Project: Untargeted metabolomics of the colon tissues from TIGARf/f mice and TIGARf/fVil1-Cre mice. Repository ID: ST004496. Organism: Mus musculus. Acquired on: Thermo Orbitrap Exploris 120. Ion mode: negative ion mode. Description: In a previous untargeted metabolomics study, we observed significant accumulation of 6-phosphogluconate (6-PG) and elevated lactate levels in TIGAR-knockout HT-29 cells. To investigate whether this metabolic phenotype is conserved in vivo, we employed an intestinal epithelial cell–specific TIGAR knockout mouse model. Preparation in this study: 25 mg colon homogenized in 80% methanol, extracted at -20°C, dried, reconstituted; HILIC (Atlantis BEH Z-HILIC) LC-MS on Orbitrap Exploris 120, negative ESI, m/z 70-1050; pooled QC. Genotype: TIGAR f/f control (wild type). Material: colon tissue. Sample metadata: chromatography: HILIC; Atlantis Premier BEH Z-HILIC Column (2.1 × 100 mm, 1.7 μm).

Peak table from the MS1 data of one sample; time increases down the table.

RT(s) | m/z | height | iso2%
62 | 168.9894 | 2.2e6 | -
62 | 389.1213 | 3.3e5 | -
63 | 149.0608 | 1.4e6 | -
63 | 185.0705 | 3.9e5 | -
63 | 287.0514 | 4.8e5 | -
64 | 246.9918 | 5.3e5 | -
64 | 131.0713 | 5.0e5 | -
65 | 134.0472 | 2.5e6 | -
65 | 129.0194 | 1.5e6 | -
65 | 87.0088 | 1.4e6 | -
65 | 128.0717 | 3.3e5 | -
65 | 115.0401 | 3.1e6 | -
65 | 165.0557 | 5.1e5 | -
66 | 101.0608 | 2.2e6 | -
66 | 129.0194 | 1.8e6 | -
66 | 145.0870 | 8.6e5 | -
66 | 157.0870 | 4.7e5 | -
66 | 128.0717 | 3.9e5 | -
66 | 85.0295 | 3.7e5 | -
66 | 204.1241 | 5.8e5 | -
66 | 131.0714 | 2.2e6 | -
66 | 112.0517 | 4.8e5 | -
67 | 266.0895 | 8.9e5 | -
67 | 612.4117 | 5.4e5 | -
67 | 131.0714 | 2.4e6 | -
67 | 83.0251 | 4.1e5 | -
68 | 89.0244 | 1.1e6 | -
68 | 141.0169 | 1.9e6 | -
68 | 247.0631 | 1.3e6 | -
68 | 71.0139 | 5.9e5 | -
68 | 246.0667 | 3.3e5 | -
69 | 101.0244 | 5.7e5 | -
69 | 194.0128 | 3.6e5 | -
69 | 83.0138 | 3.4e5 | -
70 | 112.0517 | 4.6e5 | -
70 | 194.0128 | 4.5e5 | -
72 | 168.9894 | 2.0e6 | -
72 | 82.9541 | 9.6e5 | -
73 | 146.9660 | 2.6e6 | -
74 | 489.2832 | 5.8e5 | -
74 | 218.9969 | 1.3e6 | 4
74 | 112.0517 | 4.4e5 | -
75 | 126.9051 | 5.0e5 | -
76 | 111.0200 | 1.9e6 | -
76 | 129.0194 | 1.5e6 | -
76 | 71.0139 | 4.0e5 | -
77 | 110.0248 | 2.2e6 | -
77 | 99.0088 | 7.3e5 | -
77 | 168.9894 | 1.9e6 | -
77 | 347.0467 | 6.5e5 | -
77 | 111.0088 | 4.4e5 | -
77 | 85.0295 | 4.0e5 | -
77 | 140.0353 | 5.9e5 | -
78 | 328.0399 | 1.1e6 | -
78 | 116.9286 | 6.3e5 | -
78 | 111.0200 | 3.3e6 | -
78 | 110.0248 | 3.2e6 | -
78 | 325.0654 | 2.0e6 | -
78 | 129.0194 | 1.5e6 | -
78 | 152.0353 | 1.4e6 | -
78 | 651.3499 | 9.8e5 | 9
78 | 591.1168 | 4.8e5 | -
78 | 204.9812 | 4.2e5 | -
78 | 75.0088 | 4.0e5 | -
78 | 509.1136 | 1.4e6 | 4
78 | 775.1653 | 4.3e5 | -
79 | 152.0353 | 1.6e6 | -
79 | 129.0194 | 1.1e6 | -
79 | 92.0254 | 9.8e5 | -
79 | 243.0539 | 5.3e5 | -
79 | 370.9740 | 4.7e5 | -
79 | 488.1353 | 4.3e5 | -
79 | 132.0303 | 3.3e5 | -
79 | 188.0717 | 1.6e6 | -
80 | 136.0283 | 8.0e5 | -
80 | 228.0514 | 5.7e5 | -
80 | 140.0353 | 8.4e5 | -
80 | 281.0360 | 2.2e6 | -
80 | 150.0230 | 1.0e6 | -
80 | 201.0598 | 8.2e5 | -
80 | 203.0866 | 5.8e5 | -
81 | 152.0353 | 1.6e6 | -
81 | 112.0517 | 5.4e5 | -
81 | 379.1137 | 4.6e5 | -
81 | 153.0306 | 1.6e6 | -
81 | 116.9285 | 1.1e6 | -
81 | 210.0078 | 1.1e6 | -
81 | 83.0251 | 6.0e5 | -
81 | 111.0200 | 3.7e6 | -
81 | 110.0248 | 3.6e6 | 6
81 | 92.0254 | 1.9e6 | -
81 | 146.9660 | 1.5e6 | -
81 | 202.0788 | 1.1e6 | -
81 | 202.1085 | 5.4e5 | -
81 | 417.0563 | 5.1e5 | -
81 | 244.0598 | 5.0e5 | -
81 | 183.0663 | 4.6e5 | -
81 | 87.0451 | 5.1e5 | -
82 | 136.0346 | 3.5e6 | -
82 | 152.0354 | 1.7e6 | -
82 | 136.0283 | 1.1e6 | -
82 | 486.0601 | 4.2e5 | -
82 | 487.1316 | 1.9e6 | -
82 | 82.0298 | 4.9e5 | -
82 | 91.0553 | 4.5e5 | -
82 | 667.1343 | 8.7e5 | 7
82 | 402.0859 | 4.8e5 | -
82 | 119.9761 | 1.4e6 | -
82 | 112.0517 | 1.3e6 | -
82 | 342.9870 | 1.2e6 | -
82 | 150.0231 | 9.9e5 | -
82 | 292.0497 | 4.4e5 | -
83 | 683.1083 | 3.7e5 | -
83 | 136.0283 | 1.1e6 | -
83 | 841.1286 | 3.3e5 | -
84 | 112.0517 | 1.2e6 | -
84 | 121.0296 | 7.8e5 | -
84 | 280.0423 | 6.9e5 | -
84 | 401.0823 | 3.0e6 | -
84 | 119.9762 | 1.2e6 | -
84 | 483.0856 | 1.2e6 | -
84 | 168.9133 | 8.5e5 | -
84 | 257.1395 | 3.7e5 | -
84 | 379.1003 | 2.1e6 | -
84 | 87.0451 | 1.4e6 | -
84 | 136.0283 | 1.1e6 | -
84 | 116.9286 | 9.0e5 | -
84 | 172.0980 | 6.9e5 | -
84 | 825.1548 | 5.6e5 | -
84 | 194.0493 | 5.2e5 | -
84 | 423.0643 | 3.5e5 | -
84 | 499.0597 | 3.4e5 | -
84 | 112.0517 | 1.2e6 | -
84 | 559.1033 | 8.9e5 | -
85 | 92.0254 | 1.8e6 | -
85 | 153.0306 | 8.9e5 | -
85 | 294.0552 | 8.6e5 | -
85 | 101.0245 | 3.9e5 | -
85 | 220.0650 | 3.9e5 | -
85 | 110.9758 | 1.3e6 | -
85 | 192.0666 | 4.0e5 | -
85 | 181.9952 | 9.6e5 | -
85 | 309.0257 | 6.1e5 | -
86 | 234.9566 | 4.2e5 | -
86 | 375.1405 | 3.8e5 | -
86 | 451.0720 | 3.6e5 | -
86 | 110.9758 | 2.7e6 | -
86 | 92.0254 | 1.3e6 | -
86 | 337.0157 | 3.6e5 | -
86 | 119.9762 | 1.1e6 | -
86 | 121.0296 | 7.0e5 | -
86 | 375.0544 | 4.0e5 | -
87 | 111.0201 | 1.4e6 | -
87 | 85.0044 | 4.8e5 | -
87 | 572.2188 | 3.8e5 | -
87 | 397.0364 | 3.5e5 | -
87 | 131.0715 | 2.1e6 | -
87 | 220.0089 | 1.8e6 | -
87 | 473.1453 | 6.2e5 | 7
87 | 217.0344 | 5.1e5 | -
87 | 112.0405 | 8.5e5 | -
87 | 289.0920 | 4.3e5 | -
87 | 157.0132 | 4.2e5 | -
87 | 239.0164 | 3.6e5 | -
88 | 202.0722 | 1.7e6 | -
88 | 194.0130 | 7.4e5 | -
88 | 321.0196 | 5.4e5 | -
88 | 87.0452 | 2.3e6 | -
91 | 117.0558 | 1.9e6 | -
91 | 141.0170 | 1.8e6 | -
91 | 263.0232 | 4.7e5 | 5
91 | 125.0470 | 3.5e5 | -
91 | 112.0517 | 5.0e5 | -
92 | 225.9266 | 1.9e6 | -
92 | 168.9894 | 1.7e6 | -
92 | 161.9136 | 5.7e5 | -
93 | 112.0517 | 5.9e5 | -
93 | 486.8761 | 6.7e5 | -
93 | 587.8279 | 5.4e5 | -
93 | 316.9212 | 5.4e5 | -
93 | 656.8315 | 3.7e5 | -
93 | 401.8983 | 1.1e6 | -
93 | 161.9136 | 8.6e5 | -
93 | 417.8722 | 4.6e5 | -
93 | 757.7829 | 3.7e5 | -
94 | 210.9498 | 3.4e6 | 2
94 | 225.9266 | 2.1e6 | -
94 | 152.9114 | 1.3e6 | -
94 | 231.9435 | 1.1e6 | -
94 | 571.8540 | 6.2e5 | -
94 | 672.8054 | 4.7e5 | -
94 | 334.9780 | 4.1e5 | -
94 | 247.8923 | 7.2e5 | 29
94 | 106.9185 | 5.8e5 | -
94 | 502.8500 | 5.5e5 | -
94 | 197.9064 | 4.1e5 | 49
94 | 168.9894 | 1.8e6 | -
94 | 135.0312 | 4.5e5 | -
94 | 173.0091 | 3.7e5 | -
94 | 203.0866 | 3.6e5 | -
